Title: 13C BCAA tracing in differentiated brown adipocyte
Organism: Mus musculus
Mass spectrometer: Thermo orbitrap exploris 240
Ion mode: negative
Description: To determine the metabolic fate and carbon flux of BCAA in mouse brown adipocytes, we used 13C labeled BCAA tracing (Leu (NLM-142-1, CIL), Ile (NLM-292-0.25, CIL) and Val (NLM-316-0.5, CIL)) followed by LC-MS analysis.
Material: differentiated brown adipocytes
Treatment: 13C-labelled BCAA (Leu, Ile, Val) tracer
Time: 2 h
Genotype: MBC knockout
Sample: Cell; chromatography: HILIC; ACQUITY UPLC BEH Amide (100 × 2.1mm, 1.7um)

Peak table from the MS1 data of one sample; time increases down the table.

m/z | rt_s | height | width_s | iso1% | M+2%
269.2486 | 33 | 2.1e5 | 4 | - | -
383.1423 | 33 | 2.1e5 | 2 | - | -
149.9945 | 33 | 1.9e5 | 13 | - | -
481.2991 | 33 | 1.7e5 | 4 | - | -
305.0233 | 33 | 1.6e5 | 15 | - | -
156.9986 | 33 | 1.5e5 | 11 | - | -
273.1347 | 33 | 1.5e5 | 5 | - | -
665.3914 | 33 | 1.4e5 | 2 | - | -
437.1767 | 33 | 1.2e5 | 2 | - | -
96.9601 | 33 | 1.2e5 | 8 | - | -
162.9537 | 33 | 1.0e5 | 1 | - | -
505.2476 | 33 | 1.0e5 | 2 | - | -
297.2437 | 33 | 9.3e4 | 3 | - | -
304.0650 | 33 | 8.6e4 | 1 | - | -
209.9329 | 33 | 8.4e4 | 4 | - | -
277.1809 | 33 | 8.3e4 | 2 | - | -
200.9864 | 33 | 8.2e4 | 3 | - | -
143.1078 | 33 | 7.7e4 | 5 | - | -
345.2815 | 33 | 7.7e4 | 3 | - | -
301.0719 | 33 | 7.4e4 | 2 | - | -
239.9701 | 33 | 7.4e4 | 4 | - | -
115.0401 | 33 | 7.0e4 | 3 | - | -
313.1915 | 33 | 6.8e4 | 2 | - | -
221.0489 | 33 | 6.7e4 | 4 | - | -
84.9908 | 33 | 6.7e4 | 4 | - | -
215.0019 | 33 | 6.6e4 | 3 | - | -
84.8007 | 33 | 6.6e4 | 2 | - | -
410.1615 | 33 | 9.1e5 | 3 | 20 | -
212.0023 | 33 | 7.5e5 | 3 | - | -
167.0381 | 33 | 7.5e5 | 6 | - | -
305.1759 | 33 | 4.8e5 | 2 | - | -
659.3423 | 33 | 4.3e5 | 2 | - | -
527.3257 | 33 | 4.1e5 | 2 | - | -
673.3577 | 33 | 3.6e5 | 2 | - | -
651.3762 | 33 | 3.4e5 | 2 | 51 | -
423.1610 | 33 | 3.2e5 | 2 | - | -
489.1905 | 33 | 2.4e5 | 2 | - | -
687.3736 | 33 | 1.7e5 | 2 | - | -
258.0773 | 33 | 1.5e5 | 2 | - | -
603.4071 | 33 | 8.9e4 | 2 | - | -
161.0455 | 33 | 8.8e4 | 5 | - | -
126.0561 | 33 | 7.9e4 | 4 | - | -
164.0213 | 33 | 7.1e4 | 4 | - | -
317.2509 | 33 | 6.8e4 | 3 | - | -
143.0211 | 33 | 6.8e4 | 2 | - | -
396.1458 | 34 | 9.1e5 | 3 | 22 | -
499.2944 | 34 | 6.2e5 | 2 | - | -
637.3600 | 34 | 4.9e5 | 2 | - | -
183.0118 | 34 | 4.9e5 | 3 | - | -
467.3044 | 34 | 4.6e5 | 3 | - | -
623.3443 | 34 | 4.3e5 | 3 | - | -
409.1453 | 34 | 4.0e5 | 3 | - | -
337.1845 | 34 | 3.9e5 | 4 | - | -
277.1446 | 34 | 2.9e5 | 3 | - | -
645.3268 | 34 | 2.9e5 | 2 | - | -
412.1198 | 34 | 2.4e5 | 3 | - | -
142.0203 | 34 | 2.1e5 | 20 | - | -
369.1267 | 34 | 1.9e5 | 4 | - | -
475.1747 | 34 | 1.8e5 | 2 | - | -
80.9168 | 34 | 1.7e5 | 9 | - | -
77.7929 | 34 | 1.7e5 | 2 | - | -
129.0306 | 34 | 1.7e5 | 12 | - | -
198.0044 | 34 | 1.3e5 | 5 | - | -
481.1236 | 34 | 1.1e5 | 3 | - | -
115.0764 | 34 | 1.0e5 | 4 | - | -
217.0176 | 34 | 9.7e4 | 5 | - | -
243.8994 | 34 | 8.5e4 | 3 | - | -
154.0371 | 34 | 8.4e4 | 10 | - | -
245.9842 | 34 | 6.7e4 | 3 | - | -
323.1688 | 35 | 7.7e5 | 4 | 21 | -
382.1301 | 35 | 6.3e5 | 3 | - | -
171.0274 | 35 | 7.6e4 | 5 | - | -
309.1532 | 36 | 8.3e5 | 3 | - | -
617.0799 | 36 | 7.7e5 | 3 | - | -
285.0440 | 36 | 7.2e5 | 5 | - | -
557.3366 | 36 | 5.2e5 | 3 | - | -
283.1375 | 36 | 3.0e5 | 3 | - | -
116.0353 | 36 | 1.5e5 | 12 | - | -
78.9189 | 36 | 9.1e4 | 5 | - | -
166.0405 | 36 | 8.5e5 | 3 | - | -
497.0929 | 36 | 5.7e5 | 3 | - | -
571.0956 | 36 | 5.5e5 | 3 | - | -
126.9530 | 36 | 3.7e5 | 5 | - | -
635.0911 | 36 | 3.5e5 | 3 | - | -
493.4052 | 36 | 3.4e5 | 4 | - | -
443.2477 | 36 | 2.3e5 | 5 | - | -
111.9472 | 36 | 1.4e5 | 16 | - | -
297.0474 | 37 | 9.0e5 | 3 | - | -
188.9864 | 37 | 8.2e5 | 3 | - | -
416.0217 | 37 | 4.8e5 | 5 | - | -
465.2074 | 37 | 4.7e5 | 4 | - | -
561.0726 | 37 | 4.6e5 | 3 | - | -
179.0381 | 37 | 3.0e5 | 7 | - | -
138.9707 | 37 | 1.1e5 | 13 | - | -
292.8916 | 37 | 9.2e4 | 9 | - | -
244.9856 | 37 | 7.1e4 | 10 | - | -
221.1549 | 38 | 5.8e5 | 3 | - | -
266.1195 | 38 | 5.0e5 | 3 | - | -
314.9281 | 38 | 4.7e5 | 4 | - | -
253.1447 | 38 | 4.5e5 | 3 | - | -
